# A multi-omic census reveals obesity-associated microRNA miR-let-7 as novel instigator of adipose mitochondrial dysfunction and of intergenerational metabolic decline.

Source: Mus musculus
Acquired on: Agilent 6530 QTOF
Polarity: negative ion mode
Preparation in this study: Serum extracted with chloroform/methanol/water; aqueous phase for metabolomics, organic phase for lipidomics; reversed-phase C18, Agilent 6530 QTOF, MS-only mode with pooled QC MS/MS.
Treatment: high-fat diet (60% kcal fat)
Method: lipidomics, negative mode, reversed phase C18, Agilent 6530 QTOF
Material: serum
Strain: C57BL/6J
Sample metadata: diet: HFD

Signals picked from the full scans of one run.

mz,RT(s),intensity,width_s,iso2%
627.017,162,2.1e3,18,-
479.320,162,2.1e3,3,-
234.977,162,1.2e3,6,-
448.176,162,1.1e3,21,-
146.968,162,1.5e3,7,-
219.002,162,1.3e3,20,-
216.936,162,1.3e3,6,-
159.976,163,2.8e3,31,-
277.206,163,2.2e3,2,-
671.266,163,2.1e3,5,38
551.030,163,1.9e3,17,-
216.933,163,1.4e3,4,-
734.500,164,2.3e3,5,-
305.214,164,2.1e3,44,-
381.228,164,1.6e3,2,-
130.943,164,1.5e3,36,-
497.286,164,1.4e3,2,-
291.199,165,2.2e3,14,-
507.364,165,1.2e3,3,-
915.532,166,1.4e3,4,-
523.361,166,1.3e3,7,-
847.236,166,1.1e3,10,-
689.247,166,2.7e3,9,-
773.479,166,1.2e3,8,-
683.230,167,3.2e3,9,-
765.233,167,1.9e3,10,-
511.225,167,1.4e3,8,-
283.032,167,1.3e3,3,-
459.213,167,3.5e3,5,-
347.218,167,3.0e3,8,-
375.213,167,2.6e3,5,-
429.223,167,1.9e3,6,-
579.213,167,1.7e3,3,-
1047.681,167,1.7e3,5,40
823.490,167,1.6e3,9,-
419.209,167,1.5e3,3,-
541.221,167,1.5e3,6,-
883.675,168,3.8e3,5,-
821.479,168,3.5e3,6,-
1038.737,168,3.4e3,5,31
337.204,168,3.2e3,3,-
1200.236,168,3.0e3,7,-
421.249,168,2.6e3,8,-
620.365,168,2.6e3,6,-
1041.674,168,2.0e3,3,-
389.281,168,1.8e3,2,-
277.194,168,1.8e3,6,-
900.527,168,1.7e3,6,-
1123.670,168,1.7e3,4,-
666.434,168,1.7e3,4,-
985.456,168,1.5e3,4,-
319.229,168,1.5e3,19,-
555.253,168,1.3e3,8,-
597.420,168,1.3e3,4,-
965.678,168,3.4e3,4,28
657.438,168,3.2e3,4,-
621.360,168,2.0e3,5,-
679.435,168,1.8e3,4,-
909.467,168,1.8e3,6,-
503.251,168,1.8e3,6,-
959.662,168,1.5e3,4,-
1120.737,168,1.3e3,4,-
684.232,168,1.3e3,8,-
433.327,168,1.1e3,9,-
872.495,168,1.1e3,6,-
574.243,168,1.1e3,7,-
463.207,169,3.1e3,7,-
446.214,169,3.1e3,3,-
903.452,169,2.6e3,5,-
740.442,169,2.5e3,6,-
473.258,169,2.3e3,4,-
495.366,169,2.0e3,8,-
1013.675,169,1.9e3,4,-
469.254,169,1.9e3,5,-
848.529,169,1.6e3,7,-
787.447,169,1.5e3,5,-
681.441,169,1.4e3,3,-
677.449,169,2.9e3,4,-
931.676,169,2.1e3,4,-
365.214,169,1.7e3,3,-
875.468,169,1.6e3,5,-
425.218,169,1.5e3,3,-
668.393,169,1.5e3,3,-
830.623,169,1.4e3,4,-
579.221,169,1.3e3,4,-
705.434,169,1.1e3,7,-
693.428,169,1.1e3,3,-
283.254,170,3.7e3,3,-
573.241,170,3.1e3,7,-
497.219,170,2.9e3,3,-
763.442,170,2.2e3,4,-
907.675,170,2.1e3,5,-
412.210,170,2.1e3,6,-
851.466,170,2.0e3,5,-
339.199,170,1.9e3,8,-
989.676,170,1.7e3,4,-
1062.734,170,1.6e3,5,-
703.421,170,1.1e3,4,-
388.210,170,3.8e3,7,-
735.460,170,2.8e3,4,-
543.222,170,2.2e3,7,-
692.410,170,2.0e3,8,-
339.203,170,1.8e3,3,-
625.225,170,1.4e3,4,-
845.448,170,1.3e3,6,-
817.463,170,1.3e3,4,-
419.218,170,1.2e3,2,-
401.211,171,2.6e3,5,-
644.367,171,1.5e3,6,-
521.222,171,1.4e3,5,-
625.231,171,1.4e3,5,-
461.223,171,2.6e3,6,-
631.242,171,2.0e3,8,-
729.455,171,1.5e3,10,-
340.124,171,1.4e3,22,-
668.406,171,1.3e3,5,-
154.999,172,1.5e3,5,-
371.217,172,1.3e3,6,-
389.289,172,1.8e3,3,-
371.220,172,1.7e3,5,-
441.250,172,1.5e3,17,-
707.228,172,1.2e3,7,-
431.235,173,1.8e3,8,-
582.374,173,1.3e3,12,-
479.371,173,2.7e3,6,-
401.129,173,1.3e3,5,-
181.070,174,1.4e3,15,-
171.096,174,1.1e3,10,-
538.998,174,1.2e3,10,-
113.070,175,2.5e3,13,-
155.002,175,1.8e3,6,-
300.006,175,1.2e3,6,-
341.112,175,1.8e3,5,-
636.421,175,1.7e3,8,-
381.237,175,1.2e3,4,-
195.080,175,1.2e3,5,-
421.156,176,3.6e3,11,-
197.047,176,1.5e3,9,-
101.933,176,1.2e3,12,-
448.174,176,1.2e3,7,-
709.021,176,1.1e3,8,-
551.031,176,2.0e3,9,-
541.373,176,1.4e3,5,-
233.025,176,1.4e3,9,-
633.035,176,1.3e3,7,-
138.019,176,1.2e3,17,-
703.002,176,1.2e3,7,-
216.937,176,1.1e3,4,-
499.171,177,3.1e3,7,-
490.280,177,1.8e3,30,-
508.351,177,1.4e3,6,-
403.115,177,1.2e3,5,-
335.217,177,1.4e3,3,-
381.231,177,1.2e3,20,-
219.006,177,1.2e3,14,-
583.366,178,1.2e3,8,-
352.210,178,1.1e3,5,-
627.016,178,1.9e3,9,-
130.943,178,1.4e3,11,-
446.204,179,3.3e3,19,-
341.244,179,2.1e3,4,-
624.387,179,1.1e3,7,-
685.433,180,1.9e3,7,71
319.234,180,1.7e3,4,-
473.274,180,1.6e3,5,-
253.031,181,1.9e3,75,-
277.186,181,1.8e3,12,-
319.238,181,1.8e3,9,-
569.227,181,1.1e3,8,-
323.219,181,3.3e3,8,-
422.133,181,2.0e3,12,-
403.120,181,1.5e3,16,-
358.997,181,1.5e3,25,-
441.249,181,1.4e3,8,-
665.248,182,3.6e3,8,-
596.365,182,2.6e3,5,-
493.253,182,2.5e3,5,-
741.234,182,2.4e3,9,-
479.250,182,2.1e3,6,-
639.452,182,1.9e3,6,-
503.246,182,1.7e3,6,-
1019.457,182,1.4e3,7,-
378.097,182,1.3e3,18,-
423.137,182,1.2e3,5,-
377.091,182,1.2e3,11,-
721.459,182,1.1e3,6,-
482.151,182,1.1e3,20,-
803.506,182,1.1e3,9,-
609.440,182,3.5e3,4,-
811.674,182,3.3e3,4,-
351.222,182,3.1e3,4,-
969.665,182,2.2e3,5,-
225.002,182,2.1e3,5,-
487.226,182,1.8e3,7,-
660.235,182,1.6e3,7,-
395.204,182,1.5e3,5,-
675.460,182,1.3e3,5,-
257.366,182,1.2e3,4,-
118.969,182,1.2e3,30,-
653.212,182,1.2e3,8,-
